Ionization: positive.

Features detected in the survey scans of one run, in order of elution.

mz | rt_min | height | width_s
579.290 | 12.24 | 4.8e1 | 6
186.967 | 12.24 | 4.1e1 | 4
159.972 | 12.24 | 8.9e0 | 4
184.984 | 12.25 | 4.6e1 | 7
112.960 | 12.25 | 9.1e0 | 3
125.973 | 12.25 | 8.1e0 | 5
143.959 | 12.27 | 4.1e1 | 17
243.884 | 12.27 | 2.1e1 | 7
117.958 | 12.27 | 1.5e1 | 7
256.913 | 12.31 | 8.6e0 | 3
102.089 | 12.32 | 8.8e0 | 3
113.517 | 12.32 | 7.2e0 | 6
165.986 | 12.33 | 2.0e1 | 6
130.969 | 12.33 | 1.9e1 | 5
371.271 | 12.33 | 1.4e1 | 5
201.005 | 12.33 | 1.2e1 | 7
140.962 | 12.34 | 1.5e1 | 3
101.066 | 12.34 | 1.2e1 | 5
126.971 | 12.34 | 9.5e0 | 4
124.956 | 12.35 | 8.1e0 | 2
112.519 | 12.35 | 2.2e1 | 4
223.989 | 12.35 | 1.4e1 | 4
146.978 | 12.35 | 6.1e0 | 6
101.008 | 12.37 | 9.1e0 | 10
110.519 | 12.37 | 7.9e0 | 3
396.328 | 12.38 | 8.1e0 | 6
182.184 | 12.39 | 7.1e0 | 5
130.965 | 12.40 | 2.1e1 | 6
245.881 | 12.40 | 1.4e1 | 5
102.093 | 12.40 | 8.1e0 | 8
101.509 | 12.41 | 8.1e0 | 7
144.983 | 12.42 | 1.5e1 | 3
114.966 | 12.42 | 8.0e0 | 6
241.885 | 12.43 | 3.4e1 | 8
145.949 | 12.43 | 2.1e1 | 10
165.986 | 12.43 | 1.6e1 | 4
433.238 | 12.43 | 1.1e1 | 4
111.984 | 12.44 | 1.1e1 | 6
117.963 | 12.45 | 1.5e1 | 6
108.969 | 12.45 | 6.1e0 | 5
284.911 | 12.46 | 1.1e1 | 7
110.517 | 12.46 | 9.1e0 | 4
140.956 | 12.47 | 1.5e1 | 6
115.967 | 12.48 | 4.7e1 | 11
149.953 | 12.49 | 8.8e0 | 3
185.985 | 12.49 | 8.1e0 | 3
366.337 | 12.50 | 8.1e0 | 6
102.098 | 12.50 | 7.8e0 | 6
468.390 | 12.51 | 1.1e1 | 4
109.962 | 12.51 | 7.1e0 | 6
159.974 | 12.52 | 1.0e1 | 7
113.014 | 12.54 | 2.9e1 | 19
145.956 | 12.54 | 1.7e1 | 4
158.962 | 12.55 | 5.1e1 | 14
354.935 | 12.56 | 8.1e0 | 4
113.967 | 12.57 | 4.4e1 | 4
117.958 | 12.57 | 1.2e1 | 4
149.020 | 12.58 | 3.1e1 | 6
440.367 | 12.59 | 7.1e0 | 4
113.964 | 12.60 | 4.9e1 | 6
186.970 | 12.61 | 3.6e1 | 2
101.007 | 12.61 | 1.2e1 | 7
110.019 | 12.62 | 4.7e1 | 43
473.346 | 12.62 | 1.9e1 | 5
125.965 | 12.62 | 1.2e1 | 8
125.971 | 12.63 | 1.5e1 | 3
130.964 | 12.63 | 1.4e1 | 6
101.072 | 12.65 | 1.5e1 | 12
166.973 | 12.65 | 6.9e0 | 4
159.972 | 12.66 | 9.1e0 | 4
451.365 | 12.66 | 9.1e0 | 3
178.992 | 12.66 | 8.1e0 | 9
256.913 | 12.66 | 7.6e0 | 3
438.380 | 12.66 | 7.1e0 | 3
158.006 | 12.67 | 9.1e0 | 6
114.012 | 12.68 | 1.3e1 | 5
140.951 | 12.68 | 1.1e1 | 8
110.520 | 12.68 | 9.1e0 | 4
142.993 | 12.69 | 1.6e1 | 4
147.958 | 12.69 | 6.7e0 | 4
140.998 | 12.70 | 2.6e1 | 6
512.407 | 12.70 | 1.7e1 | 4
143.958 | 12.72 | 4.8e1 | 8
242.894 | 12.72 | 6.8e0 | 4
158.959 | 12.74 | 3.6e1 | 4
154.966 | 12.74 | 1.9e1 | 8
128.947 | 12.74 | 1.3e1 | 3
282.911 | 12.74 | 9.1e0 | 5
185.989 | 12.74 | 7.1e0 | 3
243.887 | 12.75 | 3.5e1 | 3
186.972 | 12.75 | 3.2e1 | 6
142.987 | 12.75 | 1.6e1 | 5
452.387 | 12.75 | 9.8e0 | 3
110.521 | 12.75 | 8.1e0 | 2
245.878 | 12.76 | 1.6e1 | 3
101.506 | 12.76 | 1.2e1 | 7
138.980 | 12.76 | 1.1e1 | 3
241.885 | 12.78 | 4.5e1 | 8
286.898 | 12.78 | 1.0e1 | 4
101.009 | 12.79 | 1.2e1 | 10
143.962 | 12.80 | 5.4e1 | 6
137.959 | 12.80 | 1.1e1 | 4
112.970 | 12.80 | 7.2e0 | 10
113.012 | 12.81 | 2.3e1 | 4
117.958 | 12.81 | 1.4e1 | 11
182.965 | 12.84 | 3.6e1 | 8
145.954 | 12.84 | 2.2e1 | 12
101.068 | 12.84 | 1.6e1 | 6
137.969 | 12.84 | 1.4e1 | 6
424.357 | 12.85 | 1.5e1 | 3
163.994 | 12.85 | 7.1e0 | 5
102.093 | 12.85 | 1.2e1 | 3
124.954 | 12.85 | 9.1e0 | 12
184.987 | 12.86 | 4.8e1 | 6
125.967 | 12.86 | 1.4e1 | 11
473.353 | 12.86 | 1.1e1 | 5
142.992 | 12.87 | 1.6e1 | 7
100.013 | 12.88 | 2.3e1 | 9
284.904 | 12.89 | 1.1e1 | 4
113.963 | 12.90 | 4.6e1 | 20
114.018 | 12.90 | 1.4e1 | 5
111.980 | 12.91 | 1.3e1 | 5
158.964 | 12.92 | 3.7e1 | 4
111.522 | 12.93 | 4.6e1 | 7
182.970 | 12.93 | 4.2e1 | 7
144.987 | 12.93 | 1.2e1 | 5
158.005 | 12.93 | 1.0e1 | 5
223.987 | 12.96 | 2.2e1 | 12
101.504 | 12.96 | 1.0e1 | 6
245.891 | 12.96 | 1.3e1 | 3
167.986 | 12.96 | 7.1e0 | 6
243.881 | 12.98 | 2.9e1 | 6
491.277 | 12.98 | 1.6e1 | 7
100.011 | 12.98 | 1.5e1 | 9
126.963 | 12.98 | 7.1e0 | 6
380.343 | 12.98 | 6.1e0 | 4
140.996 | 12.99 | 3.6e1 | 3
117.964 | 12.99 | 1.3e1 | 7
186.979 | 13.00 | 3.1e1 | 7
124.960 | 13.01 | 1.3e1 | 5
614.487 | 13.01 | 9.1e0 | 6
130.965 | 13.01 | 8.1e0 | 3
100.963 | 13.01 | 9.1e0 | 3
101.072 | 13.02 | 1.6e1 | 13
424.373 | 13.02 | 1.3e1 | 3
111.980 | 13.02 | 8.3e0 | 6
873.529 | 13.02 | 8.1e0 | 4
241.883 | 13.04 | 3.7e1 | 8
128.954 | 13.04 | 1.8e1 | 7
113.966 | 13.05 | 4.1e1 | 14
101.505 | 13.05 | 7.1e0 | 4
385.298 | 13.06 | 1.6e1 | 4
178.992 | 13.06 | 1.2e1 | 11
158.961 | 13.06 | 3.8e1 | 7
145.957 | 13.06 | 2.3e1 | 7
130.963 | 13.06 | 1.6e1 | 4
101.509 | 13.06 | 1.2e1 | 5
183.959 | 13.06 | 7.1e0 | 4
138.973 | 13.07 | 1.2e1 | 9
363.303 | 13.07 | 1.0e1 | 4
101.966 | 13.08 | 7.1e0 | 13
117.960 | 13.10 | 1.5e1 | 5
186.973 | 13.11 | 3.6e1 | 4
241.886 | 13.11 | 3.1e1 | 3
112.517 | 13.11 | 2.9e1 | 46
140.996 | 13.12 | 3.0e1 | 4
156.991 | 13.12 | 1.3e1 | 3
101.011 | 13.12 | 1.2e1 | 8
429.322 | 13.12 | 1.0e1 | 4
243.889 | 13.13 | 3.3e1 | 5
223.988 | 13.13 | 2.4e1 | 8
140.957 | 13.13 | 1.3e1 | 5
340.357 | 13.14 | 1.0e1 | 6
183.957 | 13.14 | 7.1e0 | 5
385.287 | 13.15 | 1.3e1 | 4
140.952 | 13.15 | 1.1e1 | 7
110.018 | 13.16 | 4.1e1 | 15
100.012 | 13.16 | 2.0e1 | 6
117.964 | 13.16 | 1.6e1 | 2
158.010 | 13.16 | 6.9e0 | 5
243.885 | 13.17 | 3.1e1 | 6
144.985 | 13.17 | 1.7e1 | 4
274.851 | 13.17 | 7.1e0 | 4
102.089 | 13.18 | 9.1e0 | 5
113.963 | 13.19 | 3.5e1 | 8
158.964 | 13.19 | 3.2e1 | 7
130.970 | 13.19 | 1.2e1 | 6
165.989 | 13.20 | 2.9e1 | 9
114.014 | 13.20 | 9.1e0 | 8
154.995 | 13.21 | 1.8e1 | 7
125.971 | 13.21 | 1.5e1 | 10
570.458 | 13.21 | 7.1e0 | 6
169.979 | 13.21 | 7.1e0 | 4
143.958 | 13.22 | 5.2e1 | 7
241.891 | 13.22 | 2.9e1 | 6
101.071 | 13.22 | 1.9e1 | 3
110.514 | 13.22 | 7.1e0 | 4
186.973 | 13.23 | 3.8e1 | 8
385.295 | 13.23 | 1.2e1 | 6
101.009 | 13.23 | 9.1e0 | 4
117.958 | 13.23 | 1.3e1 | 8
242.886 | 13.24 | 1.2e1 | 5
100.012 | 13.25 | 2.0e1 | 8
101.511 | 13.27 | 1.3e1 | 5
140.996 | 13.28 | 3.4e1 | 5
256.922 | 13.28 | 1.6e1 | 4
182.961 | 13.28 | 3.4e1 | 3
142.989 | 13.28 | 1.9e1 | 6
282.912 | 13.28 | 1.8e1 | 5
108.966 | 13.28 | 1.0e1 | 5
223.984 | 13.29 | 2.0e1 | 5
158.962 | 13.30 | 3.4e1 | 14
145.958 | 13.30 | 3.3e1 | 5
128.958 | 13.30 | 1.4e1 | 4
243.883 | 13.31 | 3.7e1 | 7
138.974 | 13.32 | 1.4e1 | 9
417.246 | 13.33 | 1.4e1 | 4
491.173 | 13.33 | 8.1e0 | 3
141.958 | 13.34 | 5.0e1 | 11
113.015 | 13.34 | 3.4e1 | 59
137.964 | 13.34 | 1.2e1 | 3
337.273 | 13.34 | 2.8e1 | 4
102.091 | 13.34 | 8.1e0 | 7
101.069 | 13.35 | 1.3e1 | 7
244.884 | 13.36 | 1.2e1 | 5
185.995 | 13.37 | 9.1e0 | 3
424.366 | 13.37 | 7.1e0 | 6
241.883 | 13.38 | 2.8e1 | 5
223.988 | 13.38 | 1.7e1 | 5
186.973 | 13.39 | 4.5e1 | 4
223.993 | 13.39 | 2.0e1 | 4
137.969 | 13.39 | 1.2e1 | 5
429.321 | 13.39 | 8.1e0 | 5
101.969 | 13.41 | 7.7e0 | 5
112.517 | 13.43 | 3.7e1 | 19
113.965 | 13.43 | 3.4e1 | 22
337.274 | 13.43 | 2.1e1 | 4
125.970 | 13.43 | 1.1e1 | 4
142.992 | 13.44 | 1.9e1 | 4
167.990 | 13.44 | 7.1e0 | 7
182.967 | 13.46 | 4.0e1 | 11
114.014 | 13.46 | 1.1e1 | 4
144.984 | 13.48 | 1.3e1 | 3
140.951 | 13.48 | 1.0e1 | 6
128.955 | 13.49 | 1.5e1 | 6
100.958 | 13.49 | 1.1e1 | 4
125.966 | 13.50 | 1.2e1 | 7
140.997 | 13.51 | 4.5e1 | 6
117.964 | 13.51 | 1.3e1 | 12
156.992 | 13.52 | 1.1e1 | 4
185.988 | 13.52 | 1.0e1 | 4
531.398 | 13.52 | 7.1e0 | 4
138.968 | 13.53 | 1.2e1 | 3
165.989 | 13.54 | 2.4e1 | 13
124.958 | 13.55 | 1.0e1 | 5
424.364 | 13.56 | 1.0e1 | 4
795.543 | 13.56 | 7.5e0 | 10
291.111 | 13.57 | 1.0e1 | 2
466.420 | 13.57 | 6.7e0 | 4
337.279 | 13.59 | 2.3e1 | 10
142.992 | 13.59 | 2.3e1 | 10
113.018 | 13.60 | 3.2e1 | 7
101.011 | 13.60 | 1.2e1 | 5
102.087 | 13.60 | 1.0e1 | 4
100.955 | 13.60 | 9.1e0 | 7
110.519 | 13.60 | 7.1e0 | 5
113.966 | 13.61 | 2.6e1 | 3
536.193 | 13.61 | 2.3e1 | 3
102.092 | 13.61 | 1.2e1 | 4
272.088 | 13.61 | 7.1e0 | 3
291.604 | 13.61 | 1.5e1 | 5
715.187 | 13.61 | 8.1e0 | 4
223.987 | 13.62 | 2.2e1 | 12
491.278 | 13.63 | 1.8e1 | 3
137.967 | 13.63 | 1.6e1 | 6
304.970 | 13.64 | 2.5e1 | 4
542.183 | 13.64 | 1.6e1 | 5
313.903 | 13.64 | 1.4e1 | 6
639.104 | 13.65 | 1.7e1 | 7
117.961 | 13.65 | 1.2e1 | 7
291.114 | 13.66 | 1.2e1 | 3
424.360 | 13.66 | 1.0e1 | 5
271.094 | 13.67 | 2.9e1 | 4
101.506 | 13.67 | 1.9e1 | 14
966.541 | 13.67 | 1.7e1 | 4
141.956 | 13.67 | 3.0e1 | 3
579.184 | 13.67 | 9.1e0 | 7
537.189 | 13.68 | 3.7e1 | 9
290.608 | 13.68 | 3.5e1 | 9
711.217 | 13.68 | 1.2e1 | 5
158.965 | 13.69 | 2.7e1 | 15
541.190 | 13.70 | 4.5e1 | 10
484.278 | 13.70 | 2.2e1 | 7
286.905 | 13.70 | 1.3e1 | 3
110.514 | 13.70 | 7.1e0 | 4
158.961 | 13.71 | 2.4e1 | 14
839.577 | 13.71 | 1.2e1 | 7
284.914 | 13.72 | 1.7e1 | 8
165.985 | 13.72 | 1.6e1 | 3
241.885 | 13.72 | 3.8e1 | 3
140.989 | 13.72 | 3.0e1 | 8
834.617 | 13.72 | 1.3e1 | 5
114.012 | 13.72 | 8.9e0 | 6
146.982 | 13.73 | 7.1e0 | 4
154.961 | 13.74 | 1.1e1 | 4
113.965 | 13.76 | 2.6e1 | 17
450.408 | 13.76 | 6.2e0 | 5
534.506 | 13.78 | 7.1e0 | 4
159.969 | 13.78 | 7.1e0 | 3
512.421 | 13.78 | 1.4e1 | 6
142.987 | 13.78 | 1.1e1 | 4
102.095 | 13.78 | 9.1e0 | 4
125.968 | 13.79 | 1.1e1 | 4
144.990 | 13.80 | 1.5e1 | 3
524.364 | 13.80 | 1.2e1 | 4
426.414 | 13.80 | 7.1e0 | 5
243.882 | 13.81 | 4.7e1 | 4
101.009 | 13.82 | 1.1e1 | 13
401.289 | 13.83 | 9.1e0 | 5
241.887 | 13.83 | 3.0e1 | 8
154.967 | 13.83 | 1.5e1 | 5
243.888 | 13.84 | 4.3e1 | 11
429.318 | 13.84 | 1.5e1 | 4
128.955 | 13.84 | 1.3e1 | 7
468.381 | 13.85 | 1.0e1 | 2
137.964 | 13.86 | 1.2e1 | 8
408.363 | 13.87 | 1.3e1 | 6
102.129 | 13.87 | 1.2e1 | 5
115.965 | 13.88 | 4.0e1 | 50
244.888 | 13.88 | 1.5e1 | 8
125.970 | 13.88 | 1.1e1 | 3
100.953 | 13.88 | 7.5e0 | 5
632.617 | 13.88 | 7.4e0 | 2
145.958 | 13.89 | 2.7e1 | 12
183.967 | 13.89 | 8.1e0 | 9
137.968 | 13.90 | 1.1e1 | 4
663.463 | 13.90 | 1.0e1 | 4
130.970 | 13.90 | 6.2e0 | 6
101.013 | 13.91 | 1.2e1 | 5
616.580 | 13.92 | 1.0e1 | 2
140.994 | 13.93 | 4.4e1 | 29
144.986 | 13.93 | 1.1e1 | 5
313.907 | 13.94 | 1.4e1 | 12
101.071 | 13.95 | 2.6e1 | 21
114.014 | 13.95 | 1.0e1 | 11
126.971 | 13.95 | 8.1e0 | 5
484.380 | 13.95 | 7.1e0 | 4
185.987 | 13.96 | 1.0e1 | 3
112.969 | 13.96 | 1.0e1 | 8
145.955 | 13.97 | 3.3e1 | 8
578.566 | 13.97 | 8.1e0 | 3
100.956 | 13.97 | 8.1e0 | 7
658.511 | 13.97 | 8.1e0 | 3
927.250 | 13.97 | 7.1e0 | 5
158.961 | 13.98 | 1.7e1 | 4
570.461 | 13.98 | 1.1e1 | 4
188.974 | 13.99 | 1.3e1 | 3
102.506 | 13.99 | 6.8e0 | 3
182.964 | 14.00 | 4.3e1 | 2
115.968 | 14.00 | 2.7e1 | 4
282.913 | 14.00 | 1.0e1 | 3
141.958 | 14.01 | 3.4e1 | 4
464.439 | 14.01 | 8.1e0 | 3
835.614 | 14.01 | 7.1e0 | 7
526.436 | 14.02 | 1.3e1 | 4
715.205 | 14.02 | 7.1e0 | 5
141.987 | 14.03 | 2.8e1 | 4
142.990 | 14.03 | 2.1e1 | 9
554.453 | 14.03 | 6.8e0 | 4
100.012 | 14.04 | 2.5e1 | 28
165.991 | 14.04 | 1.9e1 | 7
100.959 | 14.04 | 1.1e1 | 5
658.509 | 14.04 | 9.4e0 | 4
145.955 | 14.05 | 2.8e1 | 5
245.883 | 14.05 | 2.7e1 | 3
110.021 | 14.05 | 2.5e1 | 6
158.966 | 14.05 | 2.3e1 | 9
791.594 | 14.05 | 1.4e1 | 5
140.995 | 14.05 | 5.2e1 | 44
466.410 | 14.05 | 9.8e0 | 4
620.635 | 14.06 | 7.1e0 | 5
622.632 | 14.06 | 6.1e0 | 4
223.991 | 14.07 | 3.4e1 | 14
101.505 | 14.07 | 1.4e1 | 7
161.967 | 14.07 | 8.1e0 | 2
580.594 | 14.07 | 7.1e0 | 5
490.433 | 14.07 | 7.1e0 | 6
113.965 | 14.08 | 2.5e1 | 10
795.550 | 14.08 | 1.2e1 | 8
443.331 | 14.08 | 1.2e1 | 6
137.967 | 14.08 | 1.0e1 | 5
313.902 | 14.08 | 9.1e0 | 3
202.997 | 14.08 | 7.1e0 | 3
115.965 | 14.09 | 3.0e1 | 16
624.638 | 14.09 | 6.1e0 | 4
746.570 | 14.10 | 1.5e1 | 5
378.350 | 14.10 | 1.2e1 | 10
245.877 | 14.11 | 3.4e1 | 5
112.519 | 14.11 | 3.3e1 | 4
158.958 | 14.11 | 1.3e1 | 4
